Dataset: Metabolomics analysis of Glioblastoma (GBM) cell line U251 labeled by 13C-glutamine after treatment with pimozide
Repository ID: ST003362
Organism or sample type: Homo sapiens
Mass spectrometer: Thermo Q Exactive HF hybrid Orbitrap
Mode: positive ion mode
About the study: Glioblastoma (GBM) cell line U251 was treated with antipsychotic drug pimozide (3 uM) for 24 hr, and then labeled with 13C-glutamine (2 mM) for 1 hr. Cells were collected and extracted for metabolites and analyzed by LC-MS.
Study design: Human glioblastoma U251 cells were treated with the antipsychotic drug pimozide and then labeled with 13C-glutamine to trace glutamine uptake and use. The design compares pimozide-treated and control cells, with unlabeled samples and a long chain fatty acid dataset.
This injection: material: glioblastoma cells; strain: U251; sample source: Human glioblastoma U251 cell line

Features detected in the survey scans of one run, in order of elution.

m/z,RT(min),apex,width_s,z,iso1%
203.138,6.40,2.2e5,2,-,-
714.063,6.40,1.3e5,2,-,-
390.211,6.41,2.3e5,4,-,-
524.269,6.41,1.9e5,2,-,-
283.122,6.41,1.6e5,2,-,-
436.252,6.41,2.2e5,1,-,-
98.060,6.41,2.1e5,4,-,-
478.263,6.42,2.5e5,2,-,-
552.300,6.42,1.7e5,2,-,-
512.268,6.42,3.2e5,3,-,-
141.065,6.42,2.6e5,3,-,-
510.288,6.42,1.7e5,2,-,-
404.226,6.42,1.7e5,2,-,-
194.048,6.42,1.2e6,2,-,-
496.274,6.42,3.1e5,3,-,-
253.115,6.42,2.8e5,2,-,-
452.247,6.42,2.7e5,4,-,-
464.246,6.42,2.1e5,1,-,-
494.258,6.42,2.0e5,3,-,-
76.076,6.42,1.8e5,2,-,-
146.165,6.43,7.4e5,4,-,-
422.237,6.43,5.8e5,3,1,17
450.233,6.43,5.1e5,3,-,-
562.407,6.43,3.2e5,3,-,-
174.123,6.43,1.1e6,2,-,-
438.233,6.43,6.5e5,3,-,-
160.034,6.43,5.2e5,2,-,-
508.274,6.43,2.6e5,2,-,-
80.948,6.43,2.5e5,7,-,-
90.091,6.43,2.4e5,3,-,-
420.222,6.43,2.4e5,3,-,-
439.265,6.43,2.1e5,2,-,-
360.200,6.43,2.0e5,3,-,-
434.237,6.43,3.1e5,3,-,-
129.102,6.43,2.7e5,2,-,-
203.223,6.43,1.4e5,3,-,-
116.426,6.43,4.9e5,1,-,-
115.716,6.44,4.9e5,2,-,-
377.227,6.44,1.9e5,1,-,-
120.102,6.44,9.5e5,4,-,-
376.196,6.44,4.4e5,4,-,-
378.211,6.44,3.3e5,2,-,-
128.070,6.44,1.9e5,3,-,-
164.128,6.44,3.2e5,2,-,-
364.195,6.45,4.7e5,5,-,-
229.154,6.45,3.1e5,3,-,-
718.019,6.45,1.8e5,2,-,-
60.064,6.45,9.0e5,21,-,-
152.071,6.45,1.7e5,4,-,-
334.185,6.45,1.6e5,4,-,-
454.263,6.45,1.5e5,1,-,-
340.195,6.46,1.9e5,4,-,-
139.075,6.46,1.4e5,5,-,-
282.279,6.46,3.6e5,3,1,16
336.201,6.46,2.4e5,4,-,-
352.196,6.46,2.3e5,3,-,-
280.263,6.46,1.9e5,4,-,-
335.144,6.46,1.6e5,2,-,-
410.237,6.46,1.4e5,3,-,-
290.160,6.46,1.3e5,2,-,-
324.201,6.46,1.3e5,4,-,-
190.071,6.46,2.7e5,3,-,-
278.159,6.46,2.0e5,3,-,-
172.133,6.47,1.3e5,4,-,-
262.165,6.47,1.4e5,3,-,-
112.050,6.47,4.4e5,2,-,-
74.071,6.48,3.3e5,1,-,-
101.060,6.48,1.6e5,4,-,-
414.232,6.48,1.6e5,4,-,-
205.068,6.48,5.1e5,3,-,-
261.144,6.48,5.0e5,6,1,13
129.055,6.48,2.0e5,3,-,-
200.113,6.49,1.7e5,3,-,-
229.129,6.49,1.6e5,2,-,-
165.075,6.49,2.1e5,2,-,-
147.065,6.49,1.5e5,2,-,-
115.063,6.49,1.3e5,2,-,-
221.042,6.49,1.3e5,2,-,-
172.119,6.49,3.9e5,2,-,-
718.009,6.50,1.8e5,5,-,-
141.065,6.51,2.0e5,2,-,-
255.097,6.51,1.4e5,2,-,-
155.087,6.53,7.6e5,2,1,5
74.060,6.53,4.3e5,4,1,3
60.057,6.53,5.3e5,6,1,4
240.125,6.56,1.3e5,2,-,-
142.049,6.57,4.8e5,2,-,-
124.039,6.57,2.2e5,2,-,-
246.090,6.57,6.4e5,4,1,12
707.072,6.58,4.2e5,9,-,-
182.048,6.58,1.7e5,1,-,-
718.019,6.58,1.7e5,4,-,-
446.053,6.58,4.8e5,7,1,16
177.043,6.58,2.6e5,7,-,-
721.052,6.58,2.5e5,8,-,-
287.043,6.58,1.4e5,8,-,-
338.049,6.58,8.9e5,8,-,-
719.055,6.58,7.9e5,9,-,-
340.046,6.58,6.9e5,8,-,-
336.052,6.58,4.2e5,8,-,-
444.056,6.58,4.0e5,8,1,20
342.043,6.58,2.8e5,7,-,-
179.040,6.58,2.5e5,7,-,-
285.046,6.58,2.2e5,8,-,-
660.061,6.58,2.1e5,9,-,-
501.053,6.58,2.1e5,8,-,-
658.064,6.58,1.8e5,9,-,-
391.052,6.58,1.8e5,8,-,-
720.011,6.58,1.7e5,8,-,-
605.062,6.58,1.5e5,5,1,59
442.058,6.58,1.4e5,7,-,-
553.058,6.58,1.3e5,5,-,-
735.990,6.58,1.3e5,4,-,-
283.049,6.58,1.4e5,7,-,-
499.056,6.59,2.8e5,9,-,-
306.076,6.59,1.3e5,4,-,-
145.097,6.59,2.7e5,2,-,-
497.059,6.59,2.1e5,9,-,-
393.049,6.59,2.0e5,7,-,-
733.993,6.59,1.7e5,3,-,-
731.996,6.59,1.5e5,4,-,-
662.059,6.59,1.4e5,8,-,-
552.060,6.59,1.4e5,6,-,-
85.028,6.60,3.7e5,1,-,-
97.028,6.60,3.2e5,1,-,-
163.060,6.60,2.5e5,1,-,-
127.039,6.60,2.3e5,1,-,-
134.044,6.60,4.8e5,1,-,-
130.050,6.60,4.2e5,3,-,-
272.133,6.60,3.9e5,2,1,17
145.049,6.60,3.7e5,1,-,-
158.044,6.60,3.4e5,1,-,-
255.107,6.60,2.7e5,2,-,-
144.065,6.60,2.6e5,3,-,-
376.341,6.60,2.1e5,1,-,-
189.057,6.60,1.8e5,1,-,-
194.048,6.60,1.6e5,1,-,-
359.314,6.60,1.4e5,1,-,-
127.075,6.60,1.4e5,3,-,-
256.263,6.60,1.3e5,1,-,-
219.026,6.60,9.5e5,1,-,-
282.278,6.60,8.2e5,1,1,16
362.144,6.60,7.4e5,1,-,-
99.044,6.60,4.4e5,2,-,-
383.115,6.60,4.1e5,1,-,-
101.059,6.60,3.4e5,2,-,-
279.158,6.60,2.2e5,5,-,-
146.081,6.60,2.0e5,4,-,-
157.086,6.60,1.9e5,3,-,-
248.148,6.60,1.9e5,2,-,-
194.081,6.60,1.3e5,1,-,-
213.111,6.60,1.3e5,2,-,-
204.063,6.61,1.2e6,1,-,-
184.073,6.61,8.9e5,3,-,-
97.064,6.61,8.2e5,2,-,-
352.195,6.61,6.0e5,1,1,22
205.067,6.61,4.9e5,1,-,-
280.262,6.61,4.6e5,1,1,21
436.180,6.61,4.5e5,1,-,-
111.080,6.61,4.2e5,4,-,-
172.133,6.61,3.3e5,5,-,-
156.138,6.61,3.3e5,17,-,-
189.122,6.61,3.3e5,1,-,-
414.233,6.61,3.0e5,1,1,37
139.075,6.61,2.9e5,3,-,-
113.059,6.61,2.9e5,2,-,-
384.125,6.61,2.8e5,1,-,-
396.222,6.61,2.6e5,1,-,-
171.101,6.61,2.3e5,4,-,-
419.314,6.61,2.0e5,2,1,17
306.190,6.61,2.0e5,4,-,-
242.018,6.61,2.0e5,2,-,-
131.070,6.61,2.0e5,2,-,-
426.235,6.61,1.9e5,1,1,24
304.175,6.61,1.8e5,4,-,-
260.149,6.61,1.7e5,4,-,-
320.205,6.61,1.5e5,2,-,-
466.263,6.61,1.3e5,1,-,-
216.097,6.61,1.3e5,2,-,-
211.132,6.61,1.3e5,6,-,-
122.081,6.61,1.1e6,5,-,-
123.080,6.61,1.0e6,3,1,4
262.128,6.61,8.8e5,4,1,16
169.085,6.61,6.3e5,4,1,8
293.063,6.61,6.1e5,1,-,-
277.089,6.61,5.8e5,1,-,-
278.159,6.61,5.6e5,2,-,-
115.075,6.61,4.1e5,2,-,-
340.195,6.61,4.0e5,2,1,27
290.159,6.61,3.6e5,2,1,11
183.101,6.61,3.6e5,3,1,7
95.085,6.61,3.3e5,3,-,-
109.065,6.61,3.1e5,3,-,-
141.091,6.61,3.1e5,3,-,-
262.164,6.61,3.0e5,3,-,-
334.185,6.61,2.9e5,2,1,13
410.238,6.61,2.9e5,2,1,26
155.106,6.61,2.6e5,2,-,-
398.238,6.61,2.6e5,1,1,35
153.091,6.61,2.5e5,3,-,-
